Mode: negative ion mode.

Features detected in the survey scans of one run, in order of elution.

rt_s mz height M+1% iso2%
62 700.783 1.8e1 - -
62 764.873 1.2e1 - -
63 838.009 3.9e1 - -
63 323.029 3.9e1 - -
63 497.959 2.0e1 - -
63 295.888 9.1e0 - -
64 137.004 2.7e1 - -
64 152.892 1.9e1 - -
64 183.013 1.3e1 - -
65 789.950 8.1e0 - -
65 612.951 1.7e1 - -
66 662.838 1.3e1 - -
66 736.874 7.5e0 - -
67 247.841 4.2e1 - -
67 536.006 8.1e0 - -
67 572.893 1.4e1 - -
67 239.905 1.2e1 - -
67 422.736 6.5e0 - -
69 781.205 1.0e1 - -
69 179.883 9.0e0 - -
69 666.967 7.1e0 - -
69 620.948 6.1e0 - -
70 436.045 2.9e1 - -
71 286.807 1.8e1 - -
71 179.057 9.4e0 - -
72 142.998 2.6e1 - -
72 323.024 2.1e1 - -
72 152.896 2.3e1 - -
72 134.866 1.1e1 - -
73 175.022 4.5e1 - -
73 259.023 1.6e1 - -
73 567.042 1.0e1 - -
73 200.946 1.0e1 - -
73 134.907 7.1e0 - -
73 473.144 1.5e1 - -
73 112.989 1.4e1 - -
73 173.011 1.0e1 - -
73 274.997 6.1e0 - -
74 132.871 7.1e0 - -
74 193.908 5.1e0 - -
74 693.879 9.8e0 - -
74 322.852 9.1e0 - -
74 111.003 4.1e0 - -
74 646.927 4.1e0 - -
76 137.009 4.7e1 - -
76 247.843 2.2e1 - -
76 558.930 1.7e1 - -
76 133.015 1.0e1 - -
76 167.891 7.1e0 - -
77 521.949 2.7e1 - -
77 152.893 2.7e1 - -
77 407.006 5.3e1 - -
77 474.940 3.5e1 - -
77 610.858 2.8e1 - -
77 595.905 1.7e1 - -
78 782.008 1.2e1 - -
78 297.118 4.3e1 - -
78 101.025 5.5e0 - -
79 643.168 3.9e1 - -
79 767.039 2.1e1 - -
79 602.989 1.4e1 - -
80 112.985 9.1e0 - -
81 116.927 2.9e1 - -
81 159.894 5.1e0 - -
82 167.021 3.9e1 - -
82 127.050 6.9e0 - -
83 232.947 7.1e0 - -
83 436.036 3.3e1 - -
83 381.989 1.0e1 - -
83 102.944 1.0e1 - -
84 566.049 2.1e1 - -
84 100.932 7.1e0 - -
84 474.922 4.1e0 - -
84 378.039 1.8e1 - -
84 714.998 7.1e0 - -
86 457.955 3.0e1 - -
86 211.091 1.0e1 - -
86 281.007 7.1e0 - -
86 315.001 3.4e1 - -
86 274.095 1.1e1 - -
87 669.076 5.3e1 - -
87 338.069 4.8e1 - -
87 456.954 2.1e1 - -
87 653.126 1.6e1 - -
87 146.042 1.3e1 - -
87 145.015 9.1e0 - -
87 762.973 7.1e0 - -
87 361.996 3.8e1 - -
87 707.030 2.3e1 - -
87 689.069 2.0e1 - -
87 664.082 1.9e1 - -
87 817.961 1.4e1 - -
88 330.033 4.6e1 - -
88 328.054 3.7e1 - -
88 652.103 1.7e1 - -
88 1066.053 4.1e0 - -
88 314.997 4.5e1 - -
88 360.993 4.5e1 - -
88 719.994 2.5e1 - -
88 397.946 2.0e1 - -
88 804.002 1.3e1 - -
88 115.005 9.3e0 - -
89 705.032 4.7e1 - -
89 354.994 2.4e1 - -
89 325.985 1.7e1 - -
89 673.063 6.1e0 - -
89 145.062 5.8e0 - -
89 689.057 2.0e1 - -
89 135.054 1.9e1 - -
89 670.085 1.5e1 - -
89 405.993 1.1e1 - -
89 102.945 7.1e0 - -
89 166.098 7.1e0 - -
89 914.262 6.1e0 - -
90 704.014 1.9e1 - -
90 391.967 8.1e0 - -
90 358.021 3.2e1 - -
91 656.955 5.0e0 - -
92 593.981 9.0e0 - -
94 102.950 1.4e1 - -
95 103.921 1.4e1 - -
95 155.950 5.1e0 - -
96 190.927 4.1e0 - -
97 565.034 3.4e1 - -
97 358.026 3.3e1 - -
97 111.010 1.1e1 - -
97 146.940 9.3e0 - -
98 438.036 3.6e1 - -
98 183.009 1.3e1 - -
98 197.897 8.6e0 - -
98 160.883 5.1e0 - -
100 565.045 4.6e1 - -
100 439.034 8.1e0 - -
100 158.936 4.1e0 - -
101 142.948 6.3e0 - -
101 128.033 4.4e1 - -
102 445.940 3.9e1 - -
102 115.003 3.2e1 - -
102 195.949 2.5e1 - -
102 400.951 1.8e1 - -
102 455.865 5.0e0 - -
103 141.938 9.8e0 - -
103 111.006 6.1e0 - -
104 358.027 3.7e1 - -
104 152.968 1.8e1 - -
104 375.942 1.8e1 - -
104 183.014 1.7e1 - -
104 151.958 1.6e1 - -
104 424.025 1.0e1 - -
104 408.933 8.1e0 - -
104 241.940 6.1e0 - -
104 100.931 4.1e0 - -
104 103.917 5.1e0 - -
105 170.939 1.8e1 - -
105 152.898 8.1e0 - -
105 240.887 5.1e0 - -
105 161.007 8.1e0 - -
106 913.275 4.1e1 - -
106 502.129 4.1e0 - -
107 423.026 1.6e1 - -
108 1045.312 2.5e1 - -
108 188.057 1.6e1 - -
108 103.920 1.0e1 - -
109 137.007 4.3e1 - -
109 158.893 5.1e0 - -
110 312.107 3.0e1 - -
110 617.949 7.1e0 - -
111 565.044 2.8e1 - -
111 102.944 1.3e1 - -
112 1177.344 1.3e1 - -
112 115.920 5.6e0 - -
112 158.935 5.1e0 - -
112 764.199 5.8e1 - -
112 818.171 8.1e0 - -
113 649.102 3.6e1 - -
113 376.030 2.2e1 - -
113 593.129 1.1e1 - -
114 306.074 5.8e1 - -
114 631.163 4.2e1 - -
114 633.120 2.8e1 - -
114 344.037 1.9e1 - -
114 1339.405 1.9e1 - -
114 718.988 8.1e0 - -
114 162.984 5.1e0 - -
114 172.955 1.5e1 - -
115 762.027 1.0e1 - -
115 895.280 8.1e0 - -
115 103.921 7.4e0 - -
115 111.007 4.2e0 - -
116 103.915 9.1e0 - -
117 178.050 3.7e1 - -
118 116.927 3.1e1 - -
119 130.088 1.6e1 - -
119 517.180 7.1e0 - -
119 861.202 6.1e0 - -
119 229.020 8.1e0 - -
119 174.886 6.1e0 - -
119 160.894 4.1e0 - -
120 343.116 1.4e1 - -
120 451.064 1.0e1 - -
